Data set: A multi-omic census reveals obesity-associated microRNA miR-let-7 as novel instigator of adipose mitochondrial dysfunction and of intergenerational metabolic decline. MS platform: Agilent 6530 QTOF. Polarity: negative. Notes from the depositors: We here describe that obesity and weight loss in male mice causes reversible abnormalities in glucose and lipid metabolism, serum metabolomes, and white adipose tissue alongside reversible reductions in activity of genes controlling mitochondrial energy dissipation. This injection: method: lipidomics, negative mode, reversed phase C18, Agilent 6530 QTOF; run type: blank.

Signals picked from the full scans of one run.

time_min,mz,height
10.23,795.762,9.7e2
10.23,299.190,9.7e2
10.23,98.944,9.1e2
10.23,240.978,1.3e3
10.23,643.220,1.0e3
10.23,792.863,9.8e2
10.24,848.986,1.2e3
10.24,838.784,1.1e3
10.24,464.138,1.0e3
10.24,1094.970,9.5e2
10.24,294.949,9.3e2
10.25,794.760,1.7e3
10.25,403.123,1.1e3
10.25,504.133,1.0e3
10.25,417.322,9.6e2
10.25,1648.982,9.1e2
10.26,471.025,1.3e3
10.26,717.029,1.0e3
10.27,423.126,1.4e3
10.27,226.982,1.2e3
10.27,663.016,1.1e3
10.28,171.102,1.6e3
10.28,138.021,1.3e3
10.28,466.312,1.1e3
10.28,469.210,1.1e3
10.28,274.964,1.0e3
10.28,421.157,1.3e3
10.28,226.000,1.3e3
10.28,422.996,1.2e3
10.28,489.283,1.2e3
10.28,292.025,1.0e3
10.28,319.231,1.0e3
10.29,731.012,1.7e3
10.29,892.828,1.4e3
10.29,182.989,1.0e3
10.29,464.131,9.5e2
10.30,297.244,1.2e3
10.30,160.062,1.2e3
10.30,487.304,1.2e3
10.30,284.990,1.2e3
10.30,908.993,1.0e3
10.30,255.019,9.9e2
10.30,961.032,9.5e2
10.30,481.165,9.4e2
10.31,174.005,1.3e3
10.31,1079.980,1.1e3
10.31,769.002,1.1e3
10.31,146.976,1.1e3
10.32,234.978,1.3e3
10.32,629.019,1.2e3
10.32,284.268,1.1e3
10.32,918.853,1.1e3
10.32,768.995,9.3e2
10.32,378.098,9.1e2
10.33,219.007,1.5e3
10.33,225.995,1.4e3
10.33,611.007,9.3e2
10.33,389.030,1.7e3
10.33,520.962,1.5e3
10.33,297.087,1.4e3
10.33,792.026,1.2e3
10.33,297.248,1.1e3
10.33,195.995,1.0e3
10.33,374.023,9.9e2
10.34,192.961,1.2e3
10.34,888.995,9.2e2
10.35,202.034,1.5e3
10.35,499.169,1.3e3
10.35,430.156,1.2e3
10.36,403.119,1.1e3
10.36,139.007,9.4e2
10.37,423.134,1.4e3
10.37,146.970,1.2e3
10.37,688.994,9.9e2
10.38,635.022,1.1e3
10.38,337.229,1.1e3
10.38,157.085,1.1e3
10.38,813.011,9.7e2
10.38,171.134,9.5e2
10.38,383.012,1.3e3
10.38,455.109,1.3e3
10.38,417.319,9.1e2
10.39,195.084,1.4e3
10.40,198.978,1.4e3
10.40,299.147,1.4e3
10.40,308.003,1.0e3
10.41,745.000,1.4e3
10.41,269.246,1.1e3
10.41,285.028,1.0e3
10.41,654.995,1.0e3
10.41,325.186,9.1e2
10.42,401.130,1.3e3
10.42,379.085,1.0e3
10.42,375.179,1.3e3
10.42,480.982,1.0e3
10.43,581.036,1.2e3
10.43,421.162,1.2e3
10.43,813.008,1.2e3
10.43,704.007,9.3e2
10.44,806.995,1.4e3
10.44,467.304,1.2e3
10.44,401.139,1.1e3
10.44,554.006,1.1e3
10.44,203.105,1.0e3
10.45,142.119,1.3e3
10.45,471.023,1.2e3
10.45,717.020,9.3e2
10.46,155.027,1.5e3
10.46,635.030,1.2e3
10.46,212.101,1.0e3
10.46,411.020,9.5e2
10.47,469.204,1.5e3
10.47,157.123,1.5e3
10.47,538.021,1.0e3
10.47,483.142,9.3e2
10.47,1080.970,9.2e2
10.47,171.100,1.7e3
10.47,146.970,1.2e3
10.47,284.990,1.1e3
10.47,499.164,1.1e3
10.47,472.006,1.0e3
10.48,219.006,1.6e3
10.48,906.850,1.3e3
10.48,629.014,1.1e3
10.48,493.025,1.0e3
10.48,261.134,9.2e2
10.49,203.029,1.5e3
10.49,353.210,1.2e3
10.49,489.286,1.2e3
10.49,225.997,1.1e3
10.49,381.222,1.1e3
10.49,299.191,9.1e2
10.50,859.009,1.1e3
10.50,464.136,1.0e3
10.50,292.037,9.3e2
10.51,282.253,1.7e3
10.51,482.152,1.6e3
10.51,643.000,1.6e3
10.51,239.003,1.3e3
10.51,98.941,1.3e3
10.51,139.008,1.2e3
10.51,156.028,1.0e3
10.51,622.006,9.9e2
10.52,181.071,1.2e3
10.52,157.085,1.2e3
10.52,403.121,9.2e2
10.52,687.005,1.6e3
10.52,202.032,1.2e3
10.52,363.250,1.2e3
10.52,961.044,1.0e3
10.53,472.007,1.2e3
10.53,379.087,1.1e3
10.54,467.005,9.6e2
10.55,421.158,1.6e3
10.55,373.200,9.8e2
10.56,311.170,1.2e3
10.56,793.003,9.1e2
10.57,627.216,9.4e2
10.57,396.986,1.2e3
10.57,417.320,9.8e2
10.58,155.028,1.7e3
10.58,499.036,1.6e3
10.58,1037.005,1.6e3
10.58,581.035,1.4e3
10.58,745.001,1.2e3
10.58,553.028,1.2e3
10.58,464.139,1.1e3
10.58,594.980,9.1e2
10.59,390.004,1.7e3
10.59,307.029,1.7e3
10.59,299.147,1.4e3
10.59,225.994,1.0e3
10.59,241.096,9.1e2
10.60,611.016,9.3e2
10.61,352.213,1.3e3
10.61,367.007,1.3e3
10.61,827.003,1.2e3
10.61,284.265,1.1e3
10.61,202.986,1.1e3
10.61,464.134,9.1e2
10.62,848.986,1.2e3
10.62,182.992,1.0e3
10.62,1079.971,1.0e3
10.62,226.983,1.0e3
10.62,359.185,9.3e2
10.62,547.012,1.1e3
10.62,378.099,9.6e2
10.62,299.196,9.1e2
10.63,297.243,1.3e3
10.63,745.013,1.1e3
10.63,325.186,1.1e3
10.63,382.132,1.1e3
10.64,171.102,1.5e3
10.64,130.946,1.3e3
10.64,958.967,1.2e3
10.64,894.993,1.0e3
10.65,529.021,1.3e3
10.65,397.227,9.2e2
10.66,219.004,1.4e3
10.66,415.310,1.2e3
